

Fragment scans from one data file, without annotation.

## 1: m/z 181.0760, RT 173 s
181.0759[100%]
